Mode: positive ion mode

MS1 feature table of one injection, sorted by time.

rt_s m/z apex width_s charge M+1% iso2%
86 104.057 1.6e1 4 - - -
86 155.004 8.1e0 3 - - -
87 147.082 6.9e0 5 - - -
87 112.963 5.1e0 5 - - -
87 306.963 5.1e0 3 - - -
87 138.056 4.1e0 2 - - -
87 154.977 3.0e0 5 - - -
87 143.963 1.3e1 7 - - -
87 107.949 3.0e0 2 - - -
89 123.058 2.2e1 4 - - -
89 405.988 3.4e1 3 - - -
89 433.989 1.8e1 4 - - -
89 106.048 6.1e0 5 - - -
90 230.993 3.5e1 3 - - -
90 215.017 2.5e1 5 - - -
90 363.551 1.1e1 3 - - -
90 115.037 6.1e0 5 - - -
90 451.996 1.7e1 4 - - -
90 344.923 5.5e0 5 - - -
90 569.125 5.1e0 4 - - -
91 291.960 2.1e1 5 - - -
91 263.959 2.4e1 5 - - -
91 175.107 1.0e1 4 - - -
92 348.078 1.7e1 3 - - -
93 186.960 1.4e1 2 - - -
93 193.922 6.1e0 5 - - -
93 133.056 5.1e0 2 - - -
93 114.979 1.1e1 7 - - -
94 112.957 7.1e0 6 - - -
94 116.069 5.1e0 4 - - -
94 381.968 3.0e0 5 - - -
94 143.955 1.8e1 5 - - -
94 120.085 2.7e0 5 - - -
95 130.051 3.0e1 5 - - -
95 275.989 6.1e0 3 - - -
95 113.966 3.2e1 19 - - -
96 104.107 8.7e0 8 - - -
96 128.953 3.3e1 6 - - -
96 149.945 4.1e0 5 - - -
97 223.066 3.0e0 4 - - -
97 250.072 2.0e0 4 - - -
98 128.950 3.5e1 6 - - -
98 130.970 2.8e1 7 - - -
98 193.932 8.5e0 3 - - -
98 292.953 2.0e0 5 - - -
98 322.091 3.4e1 5 - - -
98 170.082 1.0e1 3 - - -
98 111.009 6.1e0 3 - - -
99 114.972 9.8e0 5 - - -
99 148.061 6.8e0 4 - - -
99 187.098 6.1e0 4 - - -
99 297.074 5.1e0 5 - - -
100 143.964 1.9e1 4 - - -
100 117.941 1.2e1 7 - - -
101 124.045 1.0e1 4 - - -
101 149.962 2.0e0 5 - - -
101 643.166 1.3e1 5 - - -
101 263.976 4.1e0 5 - - -
101 189.933 2.0e0 3 - - -
101 145.050 2.0e0 5 - - -
102 259.891 2.0e0 5 - - -
102 121.068 7.4e0 6 - - -
102 275.983 4.2e0 4 - - -
103 145.928 1.6e1 7 - - -
103 241.897 6.1e0 8 - - -
103 128.029 4.1e0 5 - - -
103 210.921 3.0e0 5 - - -
103 303.887 3.0e0 7 - - -
104 332.139 4.1e0 4 - - -
104 102.097 9.1e0 6 - - -
104 115.958 4.1e0 4 - - -
105 143.958 1.9e1 7 - - -
106 187.107 3.0e0 2 - - -
106 130.967 2.9e1 8 - - -
106 112.956 9.1e0 5 - - -
106 347.875 5.1e0 4 - - -
107 193.926 8.1e0 4 - - -
107 197.913 6.1e0 3 - - -
108 102.090 6.8e0 5 - - -
108 130.053 2.3e1 8 - - -
108 106.994 6.1e0 2 - - -
108 101.966 4.1e0 4 - - -
109 643.172 2.8e1 4 - - -
109 145.935 1.8e1 2 - - -
109 115.968 5.1e0 4 - - -
109 126.966 5.1e0 7 - - -
109 323.086 2.4e1 6 - - -
109 292.027 1.0e1 4 - - -
110 130.972 2.9e1 3 - - -
111 182.975 5.5e0 3 - - -
112 205.030 1.9e1 5 - - -
112 129.012 6.1e0 3 - - -
112 131.045 7.1e0 3 - - -
112 539.173 6.1e0 3 - - -
113 118.944 2.0e0 7 - - -
113 229.154 1.8e1 6 - - -
113 538.141 1.7e1 4 - - -
113 102.025 1.1e1 2 - - -
114 213.983 2.8e1 5 1 14 -
114 269.167 2.2e1 2 - - -
114 219.139 1.7e1 3 - - -
114 328.154 1.1e1 3 - - -
114 418.173 4.1e0 5 - - -
114 241.158 2.3e1 6 - - -
114 208.946 3.0e0 5 - - -
115 159.034 9.1e0 4 - - -
115 115.964 7.1e0 5 - - -
115 102.093 7.1e0 7 - - -
115 178.992 2.0e0 6 - - -
115 145.933 1.8e1 3 - - -
115 157.998 8.5e0 5 - - -
116 169.012 2.0e1 5 - - -
116 113.022 4.1e0 3 - - -
116 359.992 3.0e0 4 - - -
117 130.007 4.5e0 5 - - -
117 114.973 1.2e1 4 - - -
117 128.027 4.1e0 4 - - -
118 260.172 2.3e1 5 - - -
119 140.959 6.1e0 5 - - -
119 100.510 5.1e0 4 - - -
120 165.048 6.1e0 4 - - -
120 101.017 3.7e0 4 - - -
121 186.956 1.9e1 3 - - -
122 116.071 1.0e1 3 - - -
122 205.943 2.0e0 4 - - -
124 127.038 5.1e0 3 - - -
124 145.929 1.3e1 14 - - -
124 435.207 7.1e0 3 - - -
124 263.863 3.0e0 5 - - -
126 182.972 1.1e1 5 - - -
126 142.958 5.1e0 5 - - -
126 155.003 5.1e0 4 - - -
126 117.936 1.0e1 7 - - -
127 258.892 7.1e0 3 - - -
128 112.959 9.3e0 7 - - -
128 102.092 7.1e0 7 - - -
129 193.920 4.1e0 3 - - -
129 303.882 4.1e0 4 - - -
129 115.967 1.1e1 5 - - -
129 241.887 7.1e0 4 - - -
129 151.956 3.0e0 3 - - -
130 230.163 7.1e0 3 - - -
130 111.975 6.1e0 3 - - -
131 100.504 6.1e0 3 - - -
132 142.964 7.1e0 6 - - -
132 208.951 4.1e0 5 - - -
132 153.949 3.0e0 4 - - -
132 114.976 1.6e1 7 - - -
132 132.101 1.1e1 2 - - -
132 145.064 3.0e0 4 - - -
132 171.152 3.0e0 3 - - -
133 117.931 8.2e0 5 - - -
134 111.020 1.7e1 8 - - -
134 139.011 4.1e0 4 - - -
134 249.111 3.0e0 3 - - -
134 115.962 9.1e0 7 - - -
135 182.980 9.1e0 5 - - -
136 258.889 7.1e0 5 - - -
136 149.025 4.1e0 3 - - -
136 253.128 3.0e0 6 - - -
136 414.023 2.0e0 5 - - -
137 110.019 4.1e0 5 - - -
138 186.961 3.3e1 18 - - -
139 143.957 5.6e0 4 - - -
139 139.984 6.1e0 6 - - -
139 130.054 5.1e0 6 - - -
139 137.965 4.1e0 4 - - -
140 159.968 1.0e1 6 - - -
140 195.924 5.1e0 4 - - -
141 115.962 9.1e0 3 - - -
141 110.019 4.1e0 5 - - -
142 100.510 8.8e0 6 - - -
142 169.977 5.8e0 6 - - -
144 114.972 9.8e0 4 - - -
144 186.957 2.2e1 5 - - -
144 117.930 9.1e0 5 - - -
144 126.959 5.1e0 4 - - -
145 110.017 7.1e0 5 - - -
145 116.070 3.0e0 4 - - -
145 159.959 1.1e1 5 - - -
145 120.020 3.0e0 4 - - -
146 305.128 1.6e1 3 - - -
146 139.963 4.6e0 6 - - -
146 102.020 3.3e0 4 - - -
146 111.021 1.7e1 8 - - -
146 166.093 5.1e0 4 - - -
147 186.963 2.9e1 9 - - -
147 131.978 3.0e0 4 - - -
147 258.886 6.2e0 4 - - -
147 241.885 6.1e0 5 - - -
148 114.970 1.6e1 6 - - -
148 131.978 3.0e0 4 - - -
149 100.503 4.1e0 4 - - -
149 145.926 1.3e1 4 - - -
149 143.963 9.5e0 3 - - -
149 155.004 8.1e0 5 - - -
151 156.964 8.1e0 3 - - -
153 103.056 2.1e1 2 1 10 -
154 452.171 1.1e1 7 - - -
155 114.970 1.0e1 4 - - -
155 112.014 1.2e1 4 - - -
156 111.017 2.1e1 5 - - -
156 173.141 3.0e0 3 - - -
157 117.937 1.2e1 3 - - -
157 186.960 3.2e1 13 - - -
157 130.053 3.0e0 5 - - -
158 112.970 9.7e0 5 - - -
158 156.965 8.1e0 10 - - -
158 100.512 6.1e0 10 - - -
160 100.014 3.0e0 3 - - -
160 217.107 7.1e0 4 - - -
161 171.995 9.0e0 5 - - -
161 391.276 5.1e0 4 - - -
162 158.001 1.3e1 7 - - -
162 112.017 1.0e1 11 - - -
163 143.959 1.1e1 7 - - -
163 111.022 2.2e1 17 - - -
163 114.974 1.4e1 4 - - -
163 100.506 6.1e0 4 - - -
164 404.149 1.7e1 5 - - -
165 100.509 9.1e0 3 - - -
165 201.018 6.4e0 4 - - -
167 137.965 8.1e0 5 - - -
167 149.949 5.1e0 5 - - -
167 101.967 3.0e0 3 - - -
168 110.019 1.2e1 8 - - -
168 117.939 8.1e0 4 - - -
168 111.521 3.0e0 6 - - -
169 195.918 5.8e0 4 - - -
169 112.974 5.1e0 5 - - -
171 101.053 3.0e0 3 - - -
172 139.963 5.1e0 4 - - -
173 132.101 1.0e1 4 - - -
173 139.020 4.8e0 6 - - -
174 102.093 8.1e0 9 - - -
174 186.959 3.1e1 11 - - -
174 336.131 3.0e0 4 - - -
175 235.147 1.3e1 4 - - -
175 114.074 3.0e0 5 - - -
176 135.103 1.2e1 4 - - -
176 115.966 8.1e0 6 - - -
176 127.971 3.0e0 6 - - -
177 124.958 3.0e0 4 - - -
177 171.153 2.0e0 6 - - -
177 111.018 2.1e1 10 - - -
177 100.515 5.1e0 4 - - -
179 114.973 1.3e1 10 - - -
179 102.011 7.1e0 5 - - -
179 201.011 3.0e0 6 - - -
180 111.022 3.2e1 8 - - -
181 117.931 5.1e0 4 - - -
182 115.969 1.1e1 4 - - -
182 185.991 4.1e0 7 - - -
182 145.930 1.4e1 5 - - -
182 142.972 8.1e0 3 - - -
182 126.976 4.1e0 3 - - -
183 171.994 6.3e0 6 - - -
183 502.116 8.9e0 2 - - -
185 102.091 7.1e0 4 - - -
186 142.959 5.1e0 4 - - -
186 154.999 1.4e1 6 - - -
187 111.019 2.7e1 19 - - -
187 229.155 2.5e1 5 - - -
187 129.951 2.0e0 5 - - -
188 137.982 3.0e0 3 - - -
189 145.936 1.5e1 4 - - -
189 143.956 1.0e1 6 - - -
189 110.017 8.1e0 6 - - -
190 158.007 2.3e1 7 - - -
190 112.018 1.6e1 3 - - -
190 100.511 8.1e0 4 - - -
191 100.007 4.1e0 4 - - -
192 158.001 1.4e1 9 - - -
192 117.962 6.3e0 4 - - -
192 114.969 1.1e1 4 - - -
193 111.987 1.2e1 8 - - -
193 485.049 4.5e0 5 - - -
193 112.017 1.4e1 5 - - -
194 129.942 3.0e0 3 - - -
195 177.050 3.0e0 4 - - -
196 100.508 7.1e0 6 - - -
196 137.963 4.1e0 4 - - -
197 114.975 1.4e1 4 - - -
197 169.980 1.1e1 5 - - -
197 159.965 1.0e1 11 - - -
197 117.936 9.1e0 5 - - -
197 184.983 7.1e0 5 - - -
198 159.970 9.1e0 5 - - -
198 141.003 3.0e0 4 - - -
199 126.956 5.1e0 6 - - -
199 156.961 6.1e0 4 - - -
199 102.013 5.5e0 4 - - -
200 132.106 3.0e0 3 - - -
200 158.005 1.6e1 9 - - -
200 208.945 6.1e0 8 - - -
201 227.161 4.1e0 5 - - -
201 442.122 3.0e0 4 - - -
202 186.961 3.1e1 13 - - -
203 184.990 6.1e0 5 - - -
203 112.961 1.2e1 15 - - -
204 110.021 1.1e1 17 - - -
205 111.020 3.2e1 16 - - -
205 147.049 1.1e1 5 - - -
205 131.969 4.1e0 4 - - -
207 112.022 1.0e1 9 - - -
209 171.990 1.1e1 6 - - -
209 100.508 9.1e0 13 - - -
209 241.890 6.1e0 3 - - -
209 143.963 1.1e1 4 - - -
210 111.522 7.1e0 5 - - -
212 137.968 5.1e0 5 - - -
213 117.090 1.9e1 4 - - -
214 110.016 9.1e0 7 - - -
214 140.995 4.1e0 3 - - -
214 438.192 2.7e1 3 - - -
214 111.519 4.4e0 6 - - -
214 157.952 2.0e0 4 - - -
215 112.018 1.5e1 6 - - -
215 149.945 3.0e0 4 - - -
216 603.141 1.5e1 5 - - -
216 158.007 1.4e1 5 - - -
216 101.013 2.0e0 5 - - -
216 607.607 2.5e1 2 - - -
216 126.958 5.2e0 3 - - -
217 604.128 9.1e0 3 - - -
217 117.937 7.4e0 3 - - -
217 139.025 4.7e0 5 - - -
218 111.022 2.8e1 6 - - -
218 117.932 4.1e0 6 - - -
218 159.967 1.1e1 5 - - -
219 141.000 3.0e0 6 - - -
219 449.123 1.6e1 4 - - -
220 143.952 6.1e0 5 - - -
220 137.958 3.0e0 8 - - -
221 467.119 1.6e1 5 - - -
221 147.045 1.5e1 3 - - -
221 130.007 5.1e0 6 - - -
221 179.062 5.1e0 3 - - -
223 145.981 3.0e0 4 - - -
223 110.021 1.3e1 9 - - -
223 182.979 1.1e1 3 - - -
224 100.008 3.0e0 6 - - -
224 149.958 4.1e0 4 - - -
225 145.929 1.2e1 10 - - -
225 102.017 8.1e0 5 - - -
225 144.987 3.0e0 7 - - -
226 408.181 2.0e1 3 - - -
226 159.971 1.1e1 2 - - -
226 117.935 6.1e0 9 - - -
227 338.547 3.0e1 5 - - -
227 683.070 1.7e1 4 - - -
227 743.200 1.2e1 4 - - -
227 308.533 5.1e0 4 - - -
227 332.229 3.0e0 6 - - -
228 925.136 1.4e1 3 - - -
230 126.958 5.2e0 3 - - -
230 100.513 7.7e0 5 - - -
231 408.183 2.4e1 3 - - -
231 158.002 1.6e1 2 - - -
231 636.067 1.5e1 3 - - -
231 112.018 1.3e1 8 - - -
231 603.127 2.9e1 6 - - -
231 680.062 2.9e1 4 - - -
232 186.960 3.2e1 10 - - -
232 597.147 1.3e1 3 - - -
232 143.958 1.1e1 2 - - -
232 610.123 6.1e0 5 - - -
232 600.104 2.1e1 4 - - -
233 330.544 1.1e1 4 - - -
233 115.972 1.0e1 3 - - -
233 142.965 6.1e0 5 - - -
234 349.162 4.1e0 3 - - -
234 724.100 1.7e1 3 - - -
235 333.041 2.6e1 3 - - -
235 209.156 2.4e1 2 - - -
235 117.940 1.0e1 7 - - -
235 710.087 6.1e0 4 - - -
235 545.037 3.1e1 3 - - -
235 666.096 2.7e1 5 - - -
236 111.986 1.9e1 6 - - -
236 158.009 1.5e1 3 - - -
236 664.587 8.1e0 3 - - -
236 156.966 8.1e0 7 - - -
237 111.022 3.5e1 11 - - -
237 515.144 3.0e1 3 - - -
238 100.510 8.1e0 5 - - -
238 728.205 1.7e1 3 - - -
239 334.155 3.3e0 5 - - -
240 432.004 1.8e1 4 - - -
240 110.017 1.2e1 5 - - -
240 726.034 1.1e1 4 - - -
240 130.011 6.1e0 5 - - -
241 100.512 9.8e0 5 - - -
241 156.957 5.1e0 4 - - -
242 158.004 1.2e1 5 - - -
243 1151.287 2.3e1 3 - - -
243 280.028 1.7e1 3 - - -
243 246.194 1.0e1 4 - - -
243 112.964 7.1e0 4 - - -
244 330.555 3.0e1 3 - - -
